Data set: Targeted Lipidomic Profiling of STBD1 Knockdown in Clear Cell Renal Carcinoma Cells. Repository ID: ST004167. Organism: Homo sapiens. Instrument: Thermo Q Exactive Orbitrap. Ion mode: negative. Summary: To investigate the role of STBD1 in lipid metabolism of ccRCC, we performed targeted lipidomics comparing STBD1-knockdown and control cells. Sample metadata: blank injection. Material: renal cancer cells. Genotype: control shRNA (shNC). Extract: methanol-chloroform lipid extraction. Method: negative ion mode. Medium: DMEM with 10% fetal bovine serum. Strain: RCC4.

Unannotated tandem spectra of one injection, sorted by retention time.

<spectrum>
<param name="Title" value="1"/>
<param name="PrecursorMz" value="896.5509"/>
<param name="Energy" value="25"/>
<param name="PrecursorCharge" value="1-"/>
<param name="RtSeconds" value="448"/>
<mz_array>92.0647 148.0316 241.0119 241.2175 245.8374 278.9990 288.2917 377.2091 539.2635 630.6890 828.5623</mz_array>
<intensity_array>5 5 13 19 5 5 14 11 7 5 100</intensity_array>
</spectrum>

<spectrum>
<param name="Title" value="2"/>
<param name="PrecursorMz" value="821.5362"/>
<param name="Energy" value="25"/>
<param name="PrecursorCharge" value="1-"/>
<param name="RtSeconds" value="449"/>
<mz_array>89.7256 97.4797 218.5936 283.2663 327.2322 353.5734 821.5271</mz_array>
<intensity_array>12 17 12 100 56 13 53</intensity_array>
</spectrum>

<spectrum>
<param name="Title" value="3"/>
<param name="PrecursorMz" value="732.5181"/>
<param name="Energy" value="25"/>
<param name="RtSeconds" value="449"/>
<mz_array>86.1022 261.1471 482.9121 560.8937 708.7148 732.5204</mz_array>
<intensity_array>88 79 88 87 95 100</intensity_array>
</spectrum>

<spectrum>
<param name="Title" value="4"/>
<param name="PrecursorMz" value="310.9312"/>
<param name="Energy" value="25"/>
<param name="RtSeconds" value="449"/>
<mz_array>146.9601 149.0969 174.9553</mz_array>
<intensity_array>11 12 100</intensity_array>
</spectrum>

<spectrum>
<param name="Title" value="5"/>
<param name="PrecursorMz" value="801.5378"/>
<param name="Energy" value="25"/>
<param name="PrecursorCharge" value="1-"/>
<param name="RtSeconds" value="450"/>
<mz_array>88.0064 99.8899 112.9842 119.1521 252.2850 273.0383 311.2931 557.3790 618.6473 762.8624</mz_array>
<intensity_array>12 12 100 12 13 12 14 13 12 14</intensity_array>
</spectrum>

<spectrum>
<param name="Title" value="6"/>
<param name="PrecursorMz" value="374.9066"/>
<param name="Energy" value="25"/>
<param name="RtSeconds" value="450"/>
<mz_array>97.4757 97.4813 102.9554 112.9844 271.7419</mz_array>
<intensity_array>15 22 100 18 16</intensity_array>
</spectrum>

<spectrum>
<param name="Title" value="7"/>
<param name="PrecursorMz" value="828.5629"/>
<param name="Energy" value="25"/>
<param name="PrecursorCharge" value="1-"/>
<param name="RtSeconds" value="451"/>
<mz_array>78.9576 92.0647 152.9949 207.1386 223.0009 241.0117 241.2171 259.0225 288.2926 297.0381 315.0490 377.2097 395.2213 424.2837 539.2628 557.2729 586.3396 828.5624</mz_array>
<intensity_array>4 7 8 1 8 33 30 3 31 5 2 17 2 3 13 2 2 100</intensity_array>
</spectrum>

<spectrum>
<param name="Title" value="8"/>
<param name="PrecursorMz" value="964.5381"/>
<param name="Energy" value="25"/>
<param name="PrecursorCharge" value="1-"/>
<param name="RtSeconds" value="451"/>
<mz_array>75.9781 92.0643 152.9947 241.0117 241.2168 288.2929 335.8605 377.2093 484.6582 526.5261 539.2607 620.5934 828.5634</mz_array>
<intensity_array>4 6 4 16 18 17 5 13 6 6 10 5 100</intensity_array>
</spectrum>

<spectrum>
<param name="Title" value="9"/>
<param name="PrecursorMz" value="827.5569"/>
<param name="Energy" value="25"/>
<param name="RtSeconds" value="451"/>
<mz_array>241.0119 241.2170 259.0246 269.7420 287.2868 317.7261 349.8411 377.2128 400.2490 539.2588 609.7277 827.5578</mz_array>
<intensity_array>28 35 9 8 31 9 8 13 9 22 8 100</intensity_array>
</spectrum>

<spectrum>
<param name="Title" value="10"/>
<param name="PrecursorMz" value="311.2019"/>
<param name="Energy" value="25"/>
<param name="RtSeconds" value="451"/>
<mz_array>102.8516 140.9368 146.9601 149.0961 174.9553 230.0466 240.2754 311.1982</mz_array>
<intensity_array>6 6 7 14 100 8 6 79</intensity_array>
</spectrum>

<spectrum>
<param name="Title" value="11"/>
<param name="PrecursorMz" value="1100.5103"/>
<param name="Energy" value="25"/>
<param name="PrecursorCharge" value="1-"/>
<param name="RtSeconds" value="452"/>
<mz_array>177.9131 220.9569 330.9809 398.9666 478.3763 828.5684 934.8824</mz_array>
<intensity_array>12 14 25 41 14 100 15</intensity_array>
</spectrum>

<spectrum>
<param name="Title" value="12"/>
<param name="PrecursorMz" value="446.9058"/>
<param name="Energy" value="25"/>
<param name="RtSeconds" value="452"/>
<mz_array>139.1723 158.9901 174.9552 231.0737 242.9432 262.7917 358.0587</mz_array>
<intensity_array>13 12 100 11 32 11 12</intensity_array>
</spectrum>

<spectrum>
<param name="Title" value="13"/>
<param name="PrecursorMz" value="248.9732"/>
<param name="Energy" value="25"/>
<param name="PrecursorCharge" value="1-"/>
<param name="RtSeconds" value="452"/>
<mz_array>112.9843 248.9731</mz_array>
<intensity_array>1 100</intensity_array>
</spectrum>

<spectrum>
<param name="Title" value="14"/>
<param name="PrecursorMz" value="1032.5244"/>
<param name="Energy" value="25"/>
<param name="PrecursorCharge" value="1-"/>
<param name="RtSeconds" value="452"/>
<mz_array>76.9418 129.9736 140.1221 172.1392 184.1405 241.0126 241.2188 268.9145 288.2914 330.9803 398.9701 828.5622 917.5960</mz_array>
<intensity_array>9 10 10 9 11 17 16 10 19 40 29 100 14</intensity_array>
</spectrum>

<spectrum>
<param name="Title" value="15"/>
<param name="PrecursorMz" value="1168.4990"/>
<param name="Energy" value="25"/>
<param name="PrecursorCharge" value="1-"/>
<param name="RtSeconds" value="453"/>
<mz_array>238.2146 299.8002 347.0187 398.9685 466.9576 535.0038 581.0363 581.1221 828.5597</mz_array>
<intensity_array>33 35 33 100 46 34 75 74 46</intensity_array>
</spectrum>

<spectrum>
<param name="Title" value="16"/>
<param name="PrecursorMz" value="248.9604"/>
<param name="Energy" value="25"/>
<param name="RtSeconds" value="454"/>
<mz_array>112.9844</mz_array>
<intensity_array>100</intensity_array>
</spectrum>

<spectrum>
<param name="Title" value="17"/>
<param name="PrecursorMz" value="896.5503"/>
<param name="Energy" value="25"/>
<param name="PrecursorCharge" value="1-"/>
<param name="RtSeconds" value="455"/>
<mz_array>216.2070 241.0115 241.2177 288.2916 377.2115 378.4150 665.5820 828.5587</mz_array>
<intensity_array>10 15 19 17 10 12 11 100</intensity_array>
</spectrum>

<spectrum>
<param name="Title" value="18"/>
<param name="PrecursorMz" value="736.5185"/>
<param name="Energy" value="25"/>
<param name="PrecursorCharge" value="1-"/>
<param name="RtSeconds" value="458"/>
<mz_array>103.0052 201.9474 227.2008 241.2171 253.2162 303.2329 374.8517 414.1011 440.8664 512.2121 581.0827 581.1605 676.4906</mz_array>
<intensity_array>17 14 73 100 27 73 17 17 17 19 42 27 50</intensity_array>
</spectrum>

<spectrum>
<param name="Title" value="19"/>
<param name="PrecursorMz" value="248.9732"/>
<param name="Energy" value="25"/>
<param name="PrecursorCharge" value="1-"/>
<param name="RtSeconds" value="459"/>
<mz_array>112.9844 248.9731</mz_array>
<intensity_array>1 100</intensity_array>
</spectrum>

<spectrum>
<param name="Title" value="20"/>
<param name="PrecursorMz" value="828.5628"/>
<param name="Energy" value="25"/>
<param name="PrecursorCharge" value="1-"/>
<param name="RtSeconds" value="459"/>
<mz_array>152.9950 213.1146 241.0119 241.2180 288.2943 377.2098 483.8920 539.2614 828.5606</mz_array>
<intensity_array>17 16 32 31 35 24 17 31 100</intensity_array>
</spectrum>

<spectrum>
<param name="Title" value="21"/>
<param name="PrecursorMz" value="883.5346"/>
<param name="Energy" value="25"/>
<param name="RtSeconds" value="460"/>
<mz_array>112.9837 167.9783 175.9046 255.2325 281.2485 291.2040 301.2163 351.8305 462.3022 706.3398 747.5202 813.4389 883.5283</mz_array>
<intensity_array>33 32 33 81 95 34 34 30 29 32 70 32 100</intensity_array>
</spectrum>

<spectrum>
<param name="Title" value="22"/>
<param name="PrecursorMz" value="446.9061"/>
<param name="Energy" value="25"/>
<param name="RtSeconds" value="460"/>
<mz_array>85.7362 97.4786 120.2973 174.9553 206.1048 242.9441 292.5534</mz_array>
<intensity_array>11 23 11 100 11 44 10</intensity_array>
</spectrum>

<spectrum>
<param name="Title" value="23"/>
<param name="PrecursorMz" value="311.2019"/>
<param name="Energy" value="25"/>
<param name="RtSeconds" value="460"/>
<mz_array>146.9607 149.0967 174.9555 216.2251 230.2023 311.1995</mz_array>
<intensity_array>10 13 100 7 8 96</intensity_array>
</spectrum>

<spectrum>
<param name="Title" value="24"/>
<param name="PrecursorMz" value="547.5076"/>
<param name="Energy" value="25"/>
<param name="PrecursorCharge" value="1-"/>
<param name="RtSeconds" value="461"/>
<mz_array>117.0739 136.9289 139.0174 202.1267 249.7620 420.7329</mz_array>
<intensity_array>79 74 80 100 74 81</intensity_array>
</spectrum>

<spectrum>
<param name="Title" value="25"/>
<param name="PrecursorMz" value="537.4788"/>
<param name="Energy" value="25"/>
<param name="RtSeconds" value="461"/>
<mz_array>97.4758 104.8988 110.9022 112.3218 127.8052 164.3879 177.4159 376.1164</mz_array>
<intensity_array>100 61 73 72 81 64 75 97</intensity_array>
</spectrum>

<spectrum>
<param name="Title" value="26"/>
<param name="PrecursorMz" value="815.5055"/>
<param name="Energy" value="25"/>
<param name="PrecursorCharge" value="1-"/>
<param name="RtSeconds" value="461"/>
<mz_array>200.0022 224.9930 255.2333 281.2484 411.7447 537.8058 581.1072 586.9667 723.0408 747.5259 753.9453</mz_array>
<intensity_array>19 15 100 98 17 18 64 17 16 43 16</intensity_array>
</spectrum>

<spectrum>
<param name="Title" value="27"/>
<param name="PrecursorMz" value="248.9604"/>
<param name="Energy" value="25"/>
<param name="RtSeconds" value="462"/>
<mz_array>112.9843</mz_array>
<intensity_array>100</intensity_array>
</spectrum>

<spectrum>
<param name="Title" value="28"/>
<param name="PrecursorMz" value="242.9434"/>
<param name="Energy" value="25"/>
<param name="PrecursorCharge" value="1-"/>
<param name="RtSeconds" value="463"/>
<mz_array>146.9602 152.0232 161.1487 166.9460 174.9553 225.1487 226.7411 237.2543</mz_array>
<intensity_array>27 4 4 4 100 9 5 4</intensity_array>
</spectrum>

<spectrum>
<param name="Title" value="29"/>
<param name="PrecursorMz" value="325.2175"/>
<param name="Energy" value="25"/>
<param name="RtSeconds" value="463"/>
<mz_array>76.7802 78.2358 89.0181 97.4795 110.7316 133.8735 309.4902 325.2161</mz_array>
<intensity_array>7 8 8 51 8 8 8 100</intensity_array>
</spectrum>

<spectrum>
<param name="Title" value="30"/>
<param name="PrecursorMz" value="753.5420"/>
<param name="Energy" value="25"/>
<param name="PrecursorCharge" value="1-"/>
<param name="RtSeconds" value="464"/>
<mz_array>78.9576 96.9680 152.9949 238.8646 241.1926 241.2172 288.2927 288.3228 377.2098 395.2202 424.2844 442.2970 666.5092 666.6223 753.5457</mz_array>
<intensity_array>25 4 48 3 5 100 44 5 77 25 16 4 80 5 17</intensity_array>
</spectrum>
